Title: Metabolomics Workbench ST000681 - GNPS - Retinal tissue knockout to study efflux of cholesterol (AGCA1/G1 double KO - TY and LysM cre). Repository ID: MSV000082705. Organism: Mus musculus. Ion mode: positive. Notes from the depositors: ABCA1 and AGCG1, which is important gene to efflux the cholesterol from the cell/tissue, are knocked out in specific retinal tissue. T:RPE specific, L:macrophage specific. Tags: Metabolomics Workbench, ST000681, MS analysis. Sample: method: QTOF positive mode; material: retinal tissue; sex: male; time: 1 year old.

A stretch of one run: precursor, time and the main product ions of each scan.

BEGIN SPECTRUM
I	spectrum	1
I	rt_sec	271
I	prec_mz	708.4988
# ProductMz|I
708.4909|89
697.5091|5
690.4711|4
653.3345|88
638.3318|17
621.3097|100
592.4437|8
447.1683|11
391.1087|4
360.3227|24
184.0731|9
88.1140|28
END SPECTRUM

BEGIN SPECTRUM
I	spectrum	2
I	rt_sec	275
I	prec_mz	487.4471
# ProductMz|I
451.3742|100
429.2385|11
417.1576|85
411.3846|8
393.3716|3
361.0950|7
335.1774|4
59.0634|10
END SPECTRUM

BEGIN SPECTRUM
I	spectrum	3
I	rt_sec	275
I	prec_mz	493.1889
# ProductMz|I
493.1902|88
487.4438|17
487.3573|8
451.3734|100
429.2447|6
417.1572|86
411.3755|8
393.3712|5
305.0351|5
279.1162|5
241.0634|8
223.0511|20
159.0813|7
102.1283|10
END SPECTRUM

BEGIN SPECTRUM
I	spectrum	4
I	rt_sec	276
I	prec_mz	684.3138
# ProductMz|I
679.3613|100
643.2893|69
END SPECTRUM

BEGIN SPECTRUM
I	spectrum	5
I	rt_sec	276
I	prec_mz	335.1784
# ProductMz|I
335.1829|100
243.1774|18
149.0199|10
121.1013|13
57.0705|6
END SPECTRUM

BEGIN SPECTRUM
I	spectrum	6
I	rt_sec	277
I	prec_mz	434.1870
# ProductMz|I
419.3103|17
419.1635|4
417.1581|100
361.0976|4
293.1750|4
229.0028|5
149.0230|14
147.1165|5
END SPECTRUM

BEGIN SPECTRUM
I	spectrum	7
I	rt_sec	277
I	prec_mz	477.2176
# ProductMz|I
419.3145|6
417.1583|100
361.0957|13
335.1773|18
305.0338|5
279.1145|10
271.2035|6
223.0512|6
215.1425|4
END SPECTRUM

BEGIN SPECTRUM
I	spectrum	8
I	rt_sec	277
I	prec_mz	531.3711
# ProductMz|I
531.3672|6
419.3138|5
419.1662|3
417.1572|100
361.0976|20
335.1780|24
305.0337|7
279.1164|15
271.2054|10
223.0518|9
215.1420|6
END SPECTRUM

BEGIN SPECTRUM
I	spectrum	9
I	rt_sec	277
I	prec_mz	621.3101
# ProductMz|I
621.3077|100
565.2455|48
509.1832|66
453.1216|28
433.1536|8
397.0598|7
335.1771|22
297.1251|4
279.1145|18
271.2056|16
243.1749|3
241.0617|3
223.0514|14
215.1431|7
END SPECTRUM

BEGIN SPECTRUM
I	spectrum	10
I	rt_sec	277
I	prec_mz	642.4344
# ProductMz|I
625.3213|38
621.3100|78
565.2452|15
509.1839|100
453.1223|72
433.1547|27
397.0597|25
335.1770|9
297.1263|11
279.1140|37
271.2054|18
241.0633|12
223.0511|51
215.1433|11
END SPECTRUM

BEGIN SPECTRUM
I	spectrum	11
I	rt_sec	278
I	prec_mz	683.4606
# ProductMz|I
643.2900|84
623.3140|100
622.3132|16
621.3083|4
567.2522|13
566.2455|6
511.1902|13
510.1873|8
END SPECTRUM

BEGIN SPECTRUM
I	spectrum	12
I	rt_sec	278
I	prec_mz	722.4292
# ProductMz|I
722.4237|100
643.2907|16
623.3162|31
622.3131|6
621.3083|59
567.2534|6
566.2496|2
565.2463|4
511.1888|7
510.1890|5
509.1842|6
102.1284|20
END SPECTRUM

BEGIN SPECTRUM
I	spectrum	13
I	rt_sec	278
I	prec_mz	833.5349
# ProductMz|I
833.5286|3
722.4269|100
643.2903|6
623.3146|13
621.3094|98
565.2533|7
509.1846|16
453.1207|4
433.1562|5
END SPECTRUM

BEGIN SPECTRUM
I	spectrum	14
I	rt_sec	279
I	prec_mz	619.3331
# ProductMz|I
565.2481|100
509.1856|83
453.1217|28
397.0630|6
335.1783|6
279.1138|18
271.2087|6
241.0658|4
223.0527|27
215.1448|3
END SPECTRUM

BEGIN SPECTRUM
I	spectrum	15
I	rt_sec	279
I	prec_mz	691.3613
# ProductMz|I
691.3641|17
659.2663|100
621.3114|40
565.2449|15
509.1853|84
453.1269|31
433.1563|4
397.0612|7
335.1774|4
279.1139|5
71.0629|9
END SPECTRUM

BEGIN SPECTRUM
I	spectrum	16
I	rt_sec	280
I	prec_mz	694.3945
# ProductMz|I
694.4016|100
691.3661|16
659.2620|79
621.3094|29
579.5344|44
565.2457|10
509.1829|59
453.1243|19
397.0626|4
335.1823|3
279.1154|3
74.0986|18
END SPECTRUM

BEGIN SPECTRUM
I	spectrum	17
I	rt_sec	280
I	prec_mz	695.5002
# ProductMz|I
695.5027|100
691.3640|5
659.2630|18
621.3066|12
580.5328|7
579.5342|19
565.2508|2
509.1833|12
453.1225|4
145.1011|1
133.1017|1
131.0859|1
117.0711|1
74.0981|2
END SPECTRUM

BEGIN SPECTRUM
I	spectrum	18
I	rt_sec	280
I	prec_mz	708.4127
# ProductMz|I
708.4132|100
706.1581|2
695.5038|16
695.3972|1
694.3979|4
659.2651|2
621.3081|2
580.5356|2
579.5334|2
509.1835|1
88.1140|16
END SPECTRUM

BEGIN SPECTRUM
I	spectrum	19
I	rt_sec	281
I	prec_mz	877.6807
# ProductMz|I
752.5470|4
752.4426|30
749.4130|8
719.4055|3
719.2759|19
717.3729|4
708.4134|100
132.1389|28
END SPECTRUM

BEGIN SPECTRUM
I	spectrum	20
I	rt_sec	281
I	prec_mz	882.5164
# ProductMz|I
882.5168|86
708.4172|4
697.5076|100
696.5054|33
695.5030|20
END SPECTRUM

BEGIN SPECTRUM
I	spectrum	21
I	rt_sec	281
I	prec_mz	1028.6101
# ProductMz|I
882.5202|21
697.5099|100
696.5070|17
695.5067|11
638.3337|12
621.3105|25
END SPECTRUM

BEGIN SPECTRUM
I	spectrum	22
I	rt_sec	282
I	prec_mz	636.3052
# ProductMz|I
624.3201|100
568.2570|16
567.2554|4
512.1934|20
511.1898|15
509.1884|4
456.1303|5
455.1301|6
224.0575|3
END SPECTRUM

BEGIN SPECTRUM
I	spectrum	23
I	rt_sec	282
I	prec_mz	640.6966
# ProductMz|I
624.3210|9
623.3153|100
567.2538|17
566.2499|4
511.1917|19
510.1881|10
455.1289|4
454.1259|4
END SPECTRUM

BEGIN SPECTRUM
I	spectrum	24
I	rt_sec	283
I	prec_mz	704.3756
# ProductMz|I
644.2919|3
640.3405|9
624.3203|5
623.3157|100
567.2540|20
566.2519|5
511.1866|34
510.1860|16
509.1904|3
455.1295|8
454.1264|7
280.1194|4
224.0553|5
223.0523|6
END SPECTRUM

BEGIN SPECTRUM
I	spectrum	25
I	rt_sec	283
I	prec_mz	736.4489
# ProductMz|I
736.4479|42
704.3779|8
644.2951|11
640.3452|8
624.3209|6
623.3116|100
621.3218|4
567.2531|16
511.1871|21
510.1930|11
455.1350|4
454.1321|4
116.1437|35
END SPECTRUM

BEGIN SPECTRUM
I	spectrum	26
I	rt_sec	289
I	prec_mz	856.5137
# ProductMz|I
856.5104|100
671.5018|94
643.2911|73
385.2741|6
END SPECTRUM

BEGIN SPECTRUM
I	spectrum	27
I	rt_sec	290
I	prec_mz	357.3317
# ProductMz|I
340.3546|16
340.3279|4
339.3267|100
267.2690|18
71.0874|4
59.0628|5
57.0723|8
END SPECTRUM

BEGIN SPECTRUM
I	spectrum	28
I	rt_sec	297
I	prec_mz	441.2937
# ProductMz|I
441.2988|29
419.3218|18
413.2650|100
337.2090|3
301.1417|29
275.1655|6
149.0234|32
88.1139|6
END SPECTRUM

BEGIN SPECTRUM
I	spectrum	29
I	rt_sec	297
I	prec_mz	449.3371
# ProductMz|I
449.3363|29
441.2967|24
419.3201|12
413.2648|58
301.1426|13
149.0222|7
59.0636|100
END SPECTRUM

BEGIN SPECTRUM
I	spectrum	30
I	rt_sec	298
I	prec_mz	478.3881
# ProductMz|I
478.3820|23
449.3358|28
441.2965|14
419.3182|4
413.2651|36
301.1399|8
88.1135|100
59.0634|4
END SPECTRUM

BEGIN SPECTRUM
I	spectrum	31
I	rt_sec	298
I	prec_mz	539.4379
# ProductMz|I
539.4454|14
522.4207|18
522.3986|10
478.3876|100
449.3375|75
441.3044|27
441.2865|9
419.3159|12
413.2687|82
301.1446|20
252.1240|11
208.1374|7
191.1089|8
149.0979|8
END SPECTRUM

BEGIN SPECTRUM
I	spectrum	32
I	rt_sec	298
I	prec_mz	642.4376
# ProductMz|I
638.3380|15
621.3113|100
565.2463|20
509.1861|30
453.1244|8
335.1772|5
279.1147|4
223.0527|4
END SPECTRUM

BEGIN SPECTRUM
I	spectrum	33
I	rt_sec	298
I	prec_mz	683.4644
# ProductMz|I
643.2922|100
638.3353|7
621.3082|54
565.2480|8
509.1850|13
END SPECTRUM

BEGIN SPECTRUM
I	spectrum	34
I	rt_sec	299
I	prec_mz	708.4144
# ProductMz|I
708.4153|100
683.5817|2
683.4861|3
683.4568|3
643.2939|46
638.3351|4
621.3086|24
565.2454|4
509.1837|4
88.1135|23
END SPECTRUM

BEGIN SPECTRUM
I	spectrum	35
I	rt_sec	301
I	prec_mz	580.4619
# ProductMz|I
580.4670|33
413.3084|16
412.4256|12
412.3835|5
412.2906|20
395.3855|19
395.2670|15
363.3268|3
354.3751|100
302.1446|43
301.1413|41
284.2931|7
133.0647|7
59.0634|9
END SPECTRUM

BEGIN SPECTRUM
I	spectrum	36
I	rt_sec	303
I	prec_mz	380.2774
# ProductMz|I
380.2730|5
366.3710|31
366.2635|38
366.1762|4
340.3595|100
309.1813|4
284.2957|17
279.0911|8
205.0874|3
149.0234|20
102.1287|74
60.0838|3
END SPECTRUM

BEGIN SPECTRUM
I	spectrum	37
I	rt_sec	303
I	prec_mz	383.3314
# ProductMz|I
383.3322|100
380.3245|4
380.2733|5
380.2407|3
366.3750|25
366.2622|21
366.2249|4
363.3196|3
340.3578|71
301.1415|30
284.2960|14
279.0895|5
251.0421|4
149.0223|10
END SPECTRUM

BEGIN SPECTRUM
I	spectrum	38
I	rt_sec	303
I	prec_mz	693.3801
# ProductMz|I
693.3865|12
675.5448|100
675.4298|14
458.4171|39
391.2820|5
325.3137|4
184.0737|56
END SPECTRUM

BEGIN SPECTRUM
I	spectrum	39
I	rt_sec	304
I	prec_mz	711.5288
# ProductMz|I
693.5009|6
693.3986|14
693.3541|3
675.5396|100
675.4232|10
458.4214|29
325.3122|3
184.0734|21
59.0631|15
END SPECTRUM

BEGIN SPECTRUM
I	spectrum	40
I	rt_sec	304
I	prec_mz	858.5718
# ProductMz|I
858.5676|100
808.5063|15
711.5007|32
693.3860|2
675.5428|13
675.4252|2
673.5180|26
623.5020|13
458.4221|3
339.2895|1
184.0742|1
59.0634|5
END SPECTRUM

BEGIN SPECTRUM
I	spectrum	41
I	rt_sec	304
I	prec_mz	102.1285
# ProductMz|I
102.1284|93
60.0836|33
60.0473|100
END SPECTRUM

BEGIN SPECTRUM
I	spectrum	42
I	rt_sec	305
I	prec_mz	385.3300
# ProductMz|I
303.1427|6
205.0868|4
149.0231|100
143.1540|46
143.1184|12
143.0777|5
129.0571|8
59.0630|15
END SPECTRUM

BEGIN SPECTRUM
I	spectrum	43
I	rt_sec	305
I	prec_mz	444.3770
# ProductMz|I
427.3702|13
385.3427|37
385.3046|8
385.2729|19
385.2338|8
381.3677|6
368.3714|6
368.2823|8
303.1506|6
149.0238|100
143.1536|20
139.1102|6
111.0477|5
59.0632|20
END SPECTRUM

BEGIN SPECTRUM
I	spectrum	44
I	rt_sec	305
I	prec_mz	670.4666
# ProductMz|I
653.4679|42
653.4320|33
519.3667|44
501.3608|16
455.3153|100
455.2267|5
455.2056|7
414.2660|6
385.2927|31
239.2362|15
149.0239|9
135.0791|7
129.0569|5
119.0861|48
END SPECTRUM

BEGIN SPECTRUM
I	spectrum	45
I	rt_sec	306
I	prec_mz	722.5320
# ProductMz|I
722.5251|100
691.4308|12
691.3998|15
670.5025|9
670.4621|17
653.4540|26
519.3638|19
501.3583|11
455.3086|32
413.2640|98
385.2949|16
301.1417|28
184.0720|34
102.1287|8
END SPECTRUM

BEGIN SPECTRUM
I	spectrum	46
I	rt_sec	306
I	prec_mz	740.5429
# ProductMz|I
722.5307|100
722.4337|38
691.4227|13
691.3928|7
670.4877|8
670.4580|8
653.4902|6
653.4432|23
519.3730|10
455.3137|12
413.2701|46
385.2988|6
301.1396|18
184.0727|32
END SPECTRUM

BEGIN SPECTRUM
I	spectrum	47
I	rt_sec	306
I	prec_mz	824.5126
# ProductMz|I
786.6089|11
786.5505|25
740.5303|13
740.4344|11
722.5342|100
722.4313|30
691.5193|10
691.4255|13
670.4800|14
597.4807|11
519.3692|11
455.3098|11
413.2683|38
184.0722|18
END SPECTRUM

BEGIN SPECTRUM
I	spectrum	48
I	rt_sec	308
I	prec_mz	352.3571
# ProductMz|I
352.3558|90
337.2145|13
301.1397|100
205.0863|4
149.0230|9
74.0983|13
END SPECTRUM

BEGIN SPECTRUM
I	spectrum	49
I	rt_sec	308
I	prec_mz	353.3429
# ProductMz|I
337.2846|3
337.2391|4
337.2242|5
337.2063|8
313.1411|4
301.1417|100
149.0249|5
74.0963|3
69.0723|7
END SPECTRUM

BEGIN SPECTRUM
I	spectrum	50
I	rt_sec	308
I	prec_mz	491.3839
# ProductMz|I
491.3871|17
433.3863|9
433.3304|75
417.3297|9
417.1559|19
353.3584|41
352.3566|100
352.2310|5
301.1403|47
275.1677|17
261.1132|5
167.0362|5
149.0236|74
59.0623|67
END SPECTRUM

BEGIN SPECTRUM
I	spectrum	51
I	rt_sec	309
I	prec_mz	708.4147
# ProductMz|I
708.4125|48
638.3318|22
621.3109|100
565.2430|20
509.1866|27
453.1227|8
335.1775|5
279.1138|5
271.2054|3
223.0509|4
88.1130|10
END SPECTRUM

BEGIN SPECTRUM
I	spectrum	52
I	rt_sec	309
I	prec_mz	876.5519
# ProductMz|I
876.5516|100
859.5242|3
817.5420|12
744.4564|2
708.4121|11
688.3904|8
638.3409|2
632.3277|4
621.3088|12
599.5016|13
576.2712|2
509.1824|2
219.1733|2
184.0724|15
END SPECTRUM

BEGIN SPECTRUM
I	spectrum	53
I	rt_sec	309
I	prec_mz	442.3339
# ProductMz|I
425.3531|19
425.3240|100
407.2662|37
233.1798|21
175.1374|24
151.1482|11
59.0640|11
59.0528|56
57.0743|3
END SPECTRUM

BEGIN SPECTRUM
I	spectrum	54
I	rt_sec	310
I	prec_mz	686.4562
# ProductMz|I
678.5062|100
623.5022|20
391.2847|24
279.1587|10
184.0732|30
149.0227|10
END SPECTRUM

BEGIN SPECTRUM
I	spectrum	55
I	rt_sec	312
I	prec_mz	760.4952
# ProductMz|I
760.5005|8
723.5399|100
702.5582|15
664.4669|35
540.4759|23
184.0729|7
END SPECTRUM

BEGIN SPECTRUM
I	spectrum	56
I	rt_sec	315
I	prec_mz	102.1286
# ProductMz|I
102.1286|94
60.0837|33
60.0475|100
END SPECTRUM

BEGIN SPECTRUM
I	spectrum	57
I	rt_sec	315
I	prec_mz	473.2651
# ProductMz|I
473.2669|31
413.2762|4
366.3777|6
366.3651|23
366.2903|9
366.2577|56
366.2084|7
366.1929|8
350.3444|100
350.2255|8
321.3037|5
315.1754|5
151.0994|7
59.0627|39
END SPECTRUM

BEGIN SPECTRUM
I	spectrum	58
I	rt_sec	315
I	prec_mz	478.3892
# ProductMz|I
478.3861|28
473.2684|11
366.2619|12
350.3435|21
88.1136|100
END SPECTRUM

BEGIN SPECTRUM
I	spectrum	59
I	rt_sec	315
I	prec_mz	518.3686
# ProductMz|I
478.3885|100
478.3139|11
473.4414|15
473.3309|9
473.2517|15
418.1594|12
417.1574|10
381.2997|11
366.3766|9
366.3567|12
366.2573|27
350.3384|45
279.0923|9
159.0643|26
END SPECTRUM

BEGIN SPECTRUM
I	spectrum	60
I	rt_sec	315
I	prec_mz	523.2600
# ProductMz|I
523.2602|100
518.3833|4
478.3932|21
473.2584|7
381.3057|4
366.2633|8
350.3421|8
253.1213|7
215.0825|11
159.0806|71
159.0194|11
144.0576|4
131.0863|10
107.0489|5
END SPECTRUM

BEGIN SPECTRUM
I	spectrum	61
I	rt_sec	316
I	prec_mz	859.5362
# ProductMz|I
759.5054|18
736.5256|100
718.5162|6
701.5591|9
674.5223|4
599.5005|57
313.2724|4
184.0724|4
59.0633|20
END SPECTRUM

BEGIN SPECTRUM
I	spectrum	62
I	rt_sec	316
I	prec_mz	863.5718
# ProductMz|I
863.5717|3
859.5768|100
759.5121|3
736.5200|29
599.5026|28
END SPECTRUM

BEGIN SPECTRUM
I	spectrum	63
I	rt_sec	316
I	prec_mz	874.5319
# ProductMz|I
863.5748|6
859.5784|100
736.5261|23
599.5043|25
END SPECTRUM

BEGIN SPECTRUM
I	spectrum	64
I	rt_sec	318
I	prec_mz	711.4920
# ProductMz|I
711.4923|100
709.2297|1
704.5223|26
670.4686|7
653.4423|16
184.0731|7
59.0633|6
END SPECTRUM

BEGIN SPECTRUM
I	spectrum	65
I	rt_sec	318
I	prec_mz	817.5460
# ProductMz|I
817.5415|97
782.5054|22
744.4542|8
711.4943|100
704.5226|14
688.3938|21
670.4691|3
653.4404|7
632.3311|18
564.3427|43
346.1753|11
260.1648|3
219.1743|50
217.1585|11
END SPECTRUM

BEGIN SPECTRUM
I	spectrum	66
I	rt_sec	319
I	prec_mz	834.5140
# ProductMz|I
834.5180|100
817.5425|27
782.5096|7
711.4934|15
693.4863|30
688.3937|6
649.5187|56
645.4901|2
632.3307|8
564.3439|15
346.1769|4
219.1746|15
217.1589|3
END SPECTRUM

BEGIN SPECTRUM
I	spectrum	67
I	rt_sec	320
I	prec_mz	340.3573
# ProductMz|I
340.3571|100
281.2225|2
281.1631|9
281.1014|2
235.1679|10
207.0934|12
206.0862|4
179.1077|3
151.0287|60
150.0274|42
149.0242|35
122.0331|2
END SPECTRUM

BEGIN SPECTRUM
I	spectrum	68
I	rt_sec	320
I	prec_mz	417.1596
# ProductMz|I
417.1587|17
400.3536|6
340.3559|100
281.1739|5
235.1683|6
207.0943|5
151.0286|13
150.0269|12
149.0238|9
147.1167|3
END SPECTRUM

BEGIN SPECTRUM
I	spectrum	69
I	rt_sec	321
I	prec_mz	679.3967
# ProductMz|I
643.3141|44
621.3463|100
415.1797|5
59.0633|17
END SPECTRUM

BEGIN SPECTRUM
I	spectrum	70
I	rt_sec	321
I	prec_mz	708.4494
# ProductMz|I
701.5598|100
679.3755|52
643.3129|9
621.3424|25
184.0738|41
88.1133|12
END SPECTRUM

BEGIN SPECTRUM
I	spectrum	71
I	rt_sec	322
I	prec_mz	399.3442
# ProductMz|I
399.3409|97
299.1652|65
199.0798|30
199.0682|15
161.0804|55
143.0743|100
129.0619|6
129.0522|6
59.0726|12
59.0640|21
59.0558|21
57.0785|12
END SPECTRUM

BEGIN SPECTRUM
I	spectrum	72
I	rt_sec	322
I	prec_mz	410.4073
# ProductMz|I
410.4065|28
399.3869|40
399.3282|34
399.2840|15
399.2445|60
399.2206|15
385.3292|24
299.1725|22
199.0731|28
151.0302|18
150.0212|24
132.1374|63
87.0459|17
59.0639|100
END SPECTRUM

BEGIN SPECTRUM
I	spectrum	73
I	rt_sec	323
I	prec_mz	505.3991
# ProductMz|I
505.3929|22
470.3726|8
410.4126|11
410.2731|10
399.3627|4
399.3388|3
399.3191|5
399.2942|5
399.2436|11
299.1603|3
150.0274|5
149.0227|7
132.1393|3
59.0635|100
END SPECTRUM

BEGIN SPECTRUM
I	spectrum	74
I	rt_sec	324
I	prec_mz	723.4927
# ProductMz|I
689.5585|100
675.4251|9
653.4423|5
625.5204|7
184.0731|45
END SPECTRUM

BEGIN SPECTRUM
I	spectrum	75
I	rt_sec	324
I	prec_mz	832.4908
# ProductMz|I
778.5379|100
740.5455|7
689.5554|10
184.0739|20
END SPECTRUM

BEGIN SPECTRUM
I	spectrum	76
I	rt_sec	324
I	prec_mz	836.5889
# ProductMz|I
832.5037|36
778.5400|100
740.5370|4
689.5547|4
651.5304|17
647.4998|3
184.0727|9
END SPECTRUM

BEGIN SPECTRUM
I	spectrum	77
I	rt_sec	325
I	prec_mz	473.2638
# ProductMz|I
473.2662|7
469.3573|77
429.3668|100
413.2673|28
301.1454|4
165.0900|8
59.0637|4
END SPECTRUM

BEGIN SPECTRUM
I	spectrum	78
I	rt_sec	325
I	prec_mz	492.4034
# ProductMz|I
475.2912|7
473.2732|4
469.3535|100
429.3736|92
417.1613|4
413.2669|27
165.0905|6
102.1278|7
END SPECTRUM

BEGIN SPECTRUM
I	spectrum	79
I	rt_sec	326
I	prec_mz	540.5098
# ProductMz|I
540.5109|44
523.4033|11
492.4031|9
492.3143|6
475.3044|9
473.3327|6
469.3584|57
469.3259|28
429.3716|100
419.2444|6
413.2668|36
363.1709|9
191.1047|8
59.0632|38
END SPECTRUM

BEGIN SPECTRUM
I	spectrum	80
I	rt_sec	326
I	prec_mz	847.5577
# ProductMz|I
788.5309|19
771.5172|9
754.5348|16
728.5230|3
647.4940|5
599.5031|100
313.2722|10
END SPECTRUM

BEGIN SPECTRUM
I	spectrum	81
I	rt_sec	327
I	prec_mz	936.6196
# ProductMz|I
936.6195|33
932.5423|3
900.5521|11
878.5652|100
841.4774|3
717.4854|4
184.0730|8
END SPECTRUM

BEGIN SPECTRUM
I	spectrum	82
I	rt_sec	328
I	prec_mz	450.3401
# ProductMz|I
412.4064|7
412.3748|14
412.3015|9
395.2641|10
367.2681|3
354.3610|3
354.2882|4
354.2498|5
337.2334|4
337.2159|5
301.1425|100
297.2783|4
156.1398|7
59.0626|11
END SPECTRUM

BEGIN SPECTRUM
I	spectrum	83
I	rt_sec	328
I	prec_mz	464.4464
# ProductMz|I
464.4401|6
450.3446|5
447.3480|11
429.3785|9
412.3928|6
412.3609|10
395.2698|9
354.3716|6
354.2498|6
337.2224|8
301.1402|100
264.2702|7
165.0885|6
149.0226|5
END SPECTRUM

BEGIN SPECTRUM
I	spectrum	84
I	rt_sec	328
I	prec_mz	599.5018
# ProductMz|I
599.5075|52
482.4565|7
482.4224|10
482.3321|19
464.4441|77
447.3554|10
446.4488|8
429.3716|33
412.3762|20
313.2776|14
301.1411|66
282.2794|9
264.2695|100
252.2651|8
END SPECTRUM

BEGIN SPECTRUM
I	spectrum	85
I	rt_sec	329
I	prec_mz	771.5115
# ProductMz|I
764.5255|4
730.5381|100
721.5845|9
599.5093|4
575.5021|15
184.0732|12
END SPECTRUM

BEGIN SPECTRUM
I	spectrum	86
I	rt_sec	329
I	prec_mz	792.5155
# ProductMz|I
792.5256|16
786.5111|86
730.5361|14
645.4899|100
601.5237|26
385.2745|12
END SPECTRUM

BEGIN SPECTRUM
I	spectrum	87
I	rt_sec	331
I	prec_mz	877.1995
# ProductMz|I
875.5822|5
860.5378|58
854.5637|100
854.4844|4
843.4875|6
843.4495|3
776.5749|4
692.5219|28
675.5320|92
615.5273|4
184.0745|12
END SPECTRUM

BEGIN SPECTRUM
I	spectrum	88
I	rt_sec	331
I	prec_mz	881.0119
# ProductMz|I
878.5688|6
860.5410|18
854.5692|23
696.5024|12
695.4978|3
692.5231|6
675.5332|17
186.0784|13
185.0769|29
184.0739|100
125.0003|4
END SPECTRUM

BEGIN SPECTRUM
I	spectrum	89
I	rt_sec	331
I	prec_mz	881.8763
# ProductMz|I
878.7644|5
697.5212|6
696.5026|12
186.0783|17
185.0767|32
184.0737|100
END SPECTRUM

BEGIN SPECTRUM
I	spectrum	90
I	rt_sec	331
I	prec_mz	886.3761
# ProductMz|I
882.5772|5
881.5788|100
880.5712|9
878.5687|3
701.5459|13
626.5227|4
185.0769|3
184.0739|9
END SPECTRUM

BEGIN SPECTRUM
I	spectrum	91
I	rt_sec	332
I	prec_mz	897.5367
# ProductMz|I
897.5398|5
890.5710|16
881.5847|4
880.5795|4
879.5724|7
878.5648|4
873.5447|17
613.5192|100
327.2898|6
END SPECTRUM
